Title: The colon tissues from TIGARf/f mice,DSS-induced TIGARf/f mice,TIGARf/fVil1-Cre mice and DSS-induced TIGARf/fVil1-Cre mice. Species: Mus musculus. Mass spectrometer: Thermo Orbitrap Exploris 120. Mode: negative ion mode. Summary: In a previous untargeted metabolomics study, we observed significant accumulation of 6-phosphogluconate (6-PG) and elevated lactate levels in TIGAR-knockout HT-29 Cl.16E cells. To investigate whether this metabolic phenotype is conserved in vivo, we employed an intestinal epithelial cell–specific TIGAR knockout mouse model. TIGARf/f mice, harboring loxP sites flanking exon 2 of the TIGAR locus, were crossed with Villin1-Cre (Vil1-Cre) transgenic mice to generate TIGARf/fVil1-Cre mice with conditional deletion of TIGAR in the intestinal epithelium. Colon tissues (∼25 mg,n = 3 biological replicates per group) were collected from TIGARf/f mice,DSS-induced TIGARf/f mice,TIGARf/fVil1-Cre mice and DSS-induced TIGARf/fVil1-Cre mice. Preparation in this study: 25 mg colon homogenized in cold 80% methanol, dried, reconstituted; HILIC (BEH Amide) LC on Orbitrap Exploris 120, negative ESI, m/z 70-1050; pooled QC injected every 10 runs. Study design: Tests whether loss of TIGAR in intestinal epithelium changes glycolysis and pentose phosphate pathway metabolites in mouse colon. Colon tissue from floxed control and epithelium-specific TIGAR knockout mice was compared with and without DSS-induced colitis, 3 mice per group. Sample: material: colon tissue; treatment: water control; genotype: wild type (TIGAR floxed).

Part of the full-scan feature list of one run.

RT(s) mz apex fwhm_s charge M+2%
84 72.993 2.1e5 4 - -
84 460.156 2.1e5 2 - -
84 473.156 1.8e5 2 - -
84 815.580 1.7e5 1 - -
84 889.522 1.7e5 1 - -
84 691.344 1.7e5 1 - -
84 285.134 1.6e5 2 - -
84 394.127 1.6e5 3 - -
84 410.114 1.6e5 1 - -
84 555.158 1.2e5 2 - -
84 475.086 1.2e5 1 - -
84 260.024 1.2e5 1 - -
84 539.185 5.0e5 2 1 -
84 391.153 4.9e5 1 - -
84 733.502 4.8e5 2 1 -
84 757.501 3.3e5 2 - -
84 451.165 2.9e5 2 - -
84 865.522 2.3e5 1 - -
84 859.535 1.9e5 1 - -
84 843.538 1.8e5 2 - -
84 977.213 1.7e5 1 - -
84 533.168 1.6e5 1 - -
84 755.486 1.3e5 1 - -
84 84.616 1.3e5 1 - -
84 254.148 1.2e5 6 - -
84 463.131 1.1e5 3 - -
84 265.075 1.1e5 2 - -
85 274.083 3.9e5 1 - -
85 621.188 1.7e5 2 - -
85 427.321 1.4e5 1 - -
85 353.131 1.4e5 1 - -
85 117.019 1.1e5 2 - -
85 731.487 1.1e5 1 - -
85 612.318 6.4e5 2 1 -
85 95.025 3.5e5 1 - -
85 256.029 3.1e5 2 - -
85 381.009 3.1e5 5 - -
85 774.537 2.9e5 2 1 -
85 335.148 1.7e5 5 - -
85 223.020 6.8e5 6 - -
85 387.026 6.6e5 2 1 -
85 297.135 3.3e5 1 - -
85 382.275 3.3e5 1 - -
85 469.029 2.8e5 2 - -
85 463.012 2.2e5 2 - -
85 402.999 1.6e5 2 - -
85 307.998 1.5e5 41 - -
85 551.032 1.4e5 2 - -
85 485.003 1.4e5 1 - -
85 567.006 1.2e5 1 - -
86 225.994 2.3e5 3 - -
86 390.000 1.4e5 4 - -
86 268.130 1.2e5 33 - -
86 283.029 1.6e5 4 - -
86 119.994 1.4e5 6 - -
86 182.046 1.2e5 3 - -
86 119.947 4.7e5 6 - -
86 665.427 3.4e5 2 1 -
86 154.947 2.8e5 2 - -
86 232.025 2.8e5 6 - -
86 116.972 2.5e5 5 - -
86 232.925 2.4e5 2 - -
86 124.002 2.1e5 7 - -
86 668.402 2.0e5 2 1 -
86 488.236 1.9e5 1 - -
86 276.944 1.9e5 2 - -
86 254.961 1.8e5 1 - -
86 121.944 1.6e5 6 - -
86 358.946 1.5e5 3 - -
86 314.928 1.5e5 2 - -
86 336.910 1.4e5 2 - -
86 196.994 1.3e5 6 - -
86 648.412 1.2e5 2 1 -
86 126.056 1.2e5 1 - -
86 172.958 3.5e5 2 - -
87 180.016 1.0e6 5 1 -
87 110.976 9.2e5 3 - -
87 326.051 7.9e5 3 1 -
87 451.120 3.9e5 2 1 -
87 299.032 2.3e5 2 - -
87 242.070 1.3e5 2 - -
88 598.419 5.2e5 3 1 -
88 405.079 4.7e5 2 - -
88 505.135 1.8e5 2 - -
88 237.062 1.7e5 3 - -
88 229.062 1.5e5 3 - -
88 427.061 1.3e5 2 - -
88 481.065 1.1e5 2 - -
88 487.082 2.0e5 2 - -
88 595.444 2.0e5 3 1 -
88 225.111 1.6e5 5 - -
89 112.986 6.2e5 28 - -
89 321.034 1.4e5 3 - -
89 99.009 1.6e5 3 - -
89 227.075 1.2e5 2 - -
89 324.009 1.2e5 3 - -
89 302.027 2.5e5 3 - -
89 173.009 1.7e5 3 - -
89 435.359 1.4e5 46 - -
90 496.384 1.3e5 40 - -
91 401.898 7.9e5 4 - -
91 197.906 3.7e5 5 - -
91 240.902 2.5e5 3 - -
91 199.902 1.8e5 4 - -
91 773.757 1.6e5 3 - -
91 842.760 1.4e5 3 - -
91 332.895 1.3e5 4 - -
91 433.846 1.3e5 4 - -
91 486.876 5.3e5 4 - -
91 502.850 5.1e5 4 - -
91 417.872 4.7e5 4 - -
91 316.921 4.5e5 4 - -
91 571.854 4.0e5 3 - -
91 249.892 3.8e5 4 - -
91 161.914 3.7e5 3 - -
91 224.871 2.9e5 3 - -
91 785.172 2.4e5 11 - -
91 603.802 2.4e5 3 - -
91 175.051 2.2e5 3 - -
91 757.783 2.1e5 3 - -
91 226.869 1.8e5 3 - -
91 106.918 1.2e5 3 - -
91 741.809 1.2e5 3 - -
91 241.923 1.2e5 4 - -
91 177.056 1.1e5 1 - -
91 480.859 1.1e5 4 - -
91 587.828 4.5e5 3 - -
91 152.911 3.9e5 3 - -
91 222.874 3.8e5 3 - -
91 656.832 2.0e5 3 - -
91 688.779 1.9e5 3 - -
91 162.940 1.5e5 5 - -
91 832.495 1.5e5 7 - -
92 672.806 2.6e5 4 - -
92 518.824 2.2e5 3 - -
92 134.895 1.9e5 5 - -
92 156.963 5.3e5 3 - -
92 184.928 1.6e5 20 - -
92 193.037 6.3e5 4 1 -
92 151.026 2.6e5 4 - -
93 348.275 9.2e5 5 1 -
93 204.981 3.2e5 6 - -
94 433.345 2.3e5 4 1 -
94 746.506 2.1e5 14 - -
94 199.134 1.6e5 8 - -
94 193.091 1.4e5 6 - -
94 231.041 2.8e5 13 - -
94 129.092 2.3e5 4 - -
95 116.035 2.5e5 7 - -
95 289.083 2.3e5 3 - -
95 285.207 2.1e5 5 - -
96 171.012 4.6e5 3 - -
96 165.005 1.5e5 3 - -
96 283.119 4.9e5 14 - -
96 163.061 1.5e5 10 - -
96 80.965 1.3e5 3 - -
96 745.501 4.4e5 15 - -
96 153.982 2.6e5 3 - -
96 83.058 1.2e5 15 - -
97 297.134 5.1e5 4 - -
97 829.521 2.8e5 11 - -
97 228.045 1.5e5 3 - -
98 789.507 2.8e5 13 - -
98 765.506 2.5e5 15 - -
98 269.131 2.3e5 2 - -
98 271.228 9.7e5 6 1 -
98 255.124 1.7e5 9 - -
98 403.000 1.2e5 30 - -
99 189.067 5.6e5 3 1 -
99 353.230 1.8e5 7 - -
99 830.525 1.3e5 13 - -
99 255.053 1.3e5 5 - -
99 211.036 3.1e5 5 - -
99 719.487 1.3e5 10 - -
99 766.509 1.3e5 13 - -
99 206.011 2.0e5 5 - -
99 790.506 1.4e5 10 - -
100 307.094 9.3e5 3 1 -
100 171.056 4.3e5 3 1 -
100 204.078 1.8e5 10 - -
100 87.009 9.2e5 8 - -
100 378.153 5.6e5 2 1 -
100 457.182 3.2e5 2 1 -
100 220.147 2.1e5 2 - -
100 539.185 1.6e5 2 - -
100 391.153 1.3e5 2 - -
100 246.041 1.2e5 5 - -
100 351.133 1.2e5 2 - -
100 807.518 1.9e5 11 1 -
101 315.254 1.2e5 7 - -
101 351.217 4.3e5 3 1 -
101 236.992 1.6e5 42 - -
102 336.084 3.4e5 8 - -
102 239.031 2.7e5 3 - -
102 333.207 2.7e5 3 1 -
102 323.076 1.7e5 2 - -
102 299.259 2.9e5 2 - -
102 95.025 2.5e5 3 - -
102 373.101 2.1e5 4 - -
102 376.076 1.4e5 4 - -
103 463.012 2.0e5 49 - -
103 783.518 1.7e5 13 1 -
103 793.539 1.2e5 13 1 -
103 407.256 2.4e5 7 - -
104 229.062 1.9e5 6 - -
104 197.079 2.1e5 2 - -
104 115.076 5.4e5 2 - -
105 239.165 1.5e5 6 - -
106 185.118 2.7e5 5 - -
106 354.243 1.3e5 8 1 -
107 271.228 7.0e5 2 1 -
107 240.015 1.1e5 6 - -
107 351.217 3.1e5 2 - -
108 480.984 1.3e5 34 - -
109 305.078 3.9e5 11 - -
109 297.135 2.1e5 3 - -
109 228.078 1.4e5 8 - -
110 351.232 1.7e5 39 - -
110 675.133 1.6e5 8 1 -
110 335.148 2.2e5 8 - -
111 85.004 9.8e5 2 - -
111 414.213 2.9e5 7 - -
111 209.155 9.4e5 8 1 -
111 253.145 8.2e5 8 1 -
112 348.275 2.9e5 3 1 -
112 125.036 2.0e5 8 - -
113 271.940 3.6e5 48 - -
113 113.024 1.2e5 5 - -
113 233.093 2.7e5 5 1 -
113 259.095 2.1e5 4 - -
113 177.092 7.6e5 4 1 -
113 270.207 2.2e5 2 - -
114 171.103 7.8e5 3 1 -
115 133.992 1.2e5 4 - -
115 478.365 1.5e5 44 - -
116 99.009 1.5e5 1 - -
116 605.339 1.2e5 7 1 -
117 167.979 6.3e5 3 - -
118 99.009 2.9e5 3 - -
118 130.023 2.4e5 5 - -
118 161.045 1.7e5 4 - -
118 262.971 1.7e5 5 - -
118 190.036 1.2e5 4 - -
118 207.051 9.3e5 5 1 -
118 147.030 6.5e5 5 - -
118 183.007 3.0e5 5 - -
118 788.520 1.7e5 21 - -
118 409.110 1.2e5 11 - -
119 85.029 4.1e5 5 - -
119 263.968 2.4e5 5 - -
119 763.511 2.1e5 28 - -
119 122.976 5.0e5 3 - -
119 787.511 2.4e5 24 - -
119 790.541 1.7e5 19 - -
119 765.527 1.5e5 19 - -
119 211.919 1.1e5 43 - -
120 762.506 4.1e5 28 - -
120 764.523 3.7e5 25 - -
121 398.981 1.7e5 36 - -
121 213.150 1.4e5 7 - -
122 786.507 4.3e5 27 - -
122 101.024 2.7e5 4 - -
122 121.972 8.2e5 1 - -
122 739.512 1.3e5 20 - -
122 210.931 1.2e5 8 - -
122 245.057 2.0e5 5 - -
122 649.365 1.3e5 6 - -
123 738.508 2.8e5 28 - -
124 163.840 1.5e5 46 - -
124 119.970 2.6e5 3 - -
125 229.930 2.2e5 39 - -
125 215.165 1.9e5 7 - -
126 740.524 7.7e5 33 1 -
126 316.979 2.2e5 38 - -
126 111.009 3.2e5 1 - -
126 119.971 3.5e5 5 - -
127 130.023 1.4e5 3 - -
127 99.009 8.1e5 2 - -
127 183.007 5.0e5 3 - -
127 83.014 2.4e5 4 - -
127 119.035 2.0e5 3 - -
127 185.004 1.6e5 3 - -
127 125.892 1.2e5 21 - -
127 101.024 6.4e5 3 - -
127 111.009 5.0e5 1 - -
127 89.024 4.9e5 4 - -
127 75.009 4.6e5 5 - -
127 85.029 4.2e5 4 - -
127 71.014 3.9e5 4 - -
127 262.971 3.1e5 3 - -
127 264.966 1.2e5 3 - -
128 263.968 4.2e5 4 - -
128 164.986 2.4e5 3 - -
128 117.019 2.1e5 3 - -
128 189.067 1.9e5 5 - -
128 87.009 1.8e5 5 - -
128 268.964 1.5e5 4 - -
128 246.953 1.2e5 3 - -
128 266.915 3.3e5 14 - -
128 158.912 1.9e5 69 - -
128 81.953 1.2e5 10 - -
128 111.020 2.5e5 1 - -
128 161.036 1.3e5 13 - -
129 221.082 4.1e5 7 - -
129 120.973 2.3e5 10 - -
129 254.140 1.2e5 78 - -
130 279.029 3.5e5 6 - -
130 217.878 5.1e5 31 - -
130 296.082 3.8e5 4 - -
130 277.965 2.5e5 10 - -
130 240.902 1.2e5 16 - -
130 112.023 6.6e5 1 - -
130 120.975 5.0e5 10 - -
130 190.859 2.8e5 46 - -
130 192.856 1.7e5 51 - -
130 146.863 1.5e5 47 - -
130 303.883 1.1e5 9 - -
130 158.061 5.1e5 16 1 -
130 89.966 2.6e5 10 - -
130 301.887 2.6e5 7 - -
130 432.896 1.5e5 9 - -
130 177.935 1.5e5 8 - -
130 356.103 1.4e5 3 - -
130 902.693 1.4e5 10 - -
131 152.911 2.1e5 18 - -
131 249.892 3.5e5 15 - -
131 222.874 3.4e5 27 - -
131 201.979 2.6e5 10 - -
131 283.914 2.0e5 10 - -
131 226.869 2.0e5 24 - -
131 280.940 1.5e5 5 - -
131 712.492 1.3e5 28 - -
131 262.941 6.7e5 8 - -
131 171.885 6.1e5 32 - -
131 199.988 2.2e5 71 - -
131 289.931 1.9e5 10 - -
132 121.980 3.8e5 10 - -
132 173.882 2.1e5 22 - -
132 219.875 2.0e5 23 - -
132 144.866 1.9e5 48 - -
132 253.032 1.8e5 5 - -
132 199.902 2.1e5 8 - -
132 374.908 1.6e5 10 - -
132 390.967 1.3e5 5 - -
132 253.985 4.1e5 4 - -
132 197.906 3.8e5 16 - -
132 112.017 2.8e5 4 - -
132 168.979 2.5e5 4 - -
132 292.976 2.4e5 5 - -
132 270.964 1.9e5 4 - -
132 289.957 1.5e5 4 - -
132 314.958 1.3e5 4 - -
132 294.973 1.3e5 5 - -
132 228.955 1.2e5 5 - -
133 286.982 4.1e5 5 - -
133 292.931 1.5e5 4 - -
133 290.954 1.2e5 4 - -
133 310.959 1.1e5 4 - -
133 227.958 2.3e5 5 - -
133 193.023 9.8e5 5 - -
133 195.998 7.9e5 5 - -
133 287.980 3.7e5 5 - -
133 309.962 3.6e5 5 - -
133 226.961 3.3e5 4 - -
133 119.972 2.5e5 2 - -
133 157.087 2.0e5 6 - -
134 144.046 3.8e5 14 - -
134 308.964 2.9e5 5 - -
134 351.012 1.8e5 4 - -
134 243.916 1.6e5 18 - -
134 275.960 1.6e5 4 - -
134 288.977 1.5e5 5 - -
134 165.837 1.6e5 51 - -
134 245.969 1.3e5 60 - -
134 206.975 1.2e5 19 - -
135 771.517 1.2e5 6 - -
135 189.861 1.2e5 12 - -
135 129.056 3.5e5 13 - -
135 240.925 2.8e5 38 - -
135 219.962 1.2e5 58 - -
136 231.064 2.8e5 8 - -
136 72.993 8.2e5 1 - -
136 149.061 7.4e5 8 1 -
136 134.047 4.7e5 11 - -
137 304.094 4.5e5 35 - -
137 356.103 1.3e5 3 - -
137 181.051 1.3e5 5 - -
137 224.871 2.9e5 28 - -
137 118.051 1.4e5 3 - -
137 383.983 1.2e5 52 - -
137 649.365 1.2e5 3 - -
138 399.979 1.2e5 20 - -
139 745.502 1.6e5 5 - -
140 210.931 1.3e5 6 - -
140 201.848 3.6e5 32 - -
140 230.982 1.9e5 12 - -
140 215.945 1.4e5 12 - -
140 159.870 1.2e5 10 - -
140 216.781 1.2e5 21 - -
140 73.996 2.3e5 10 - -
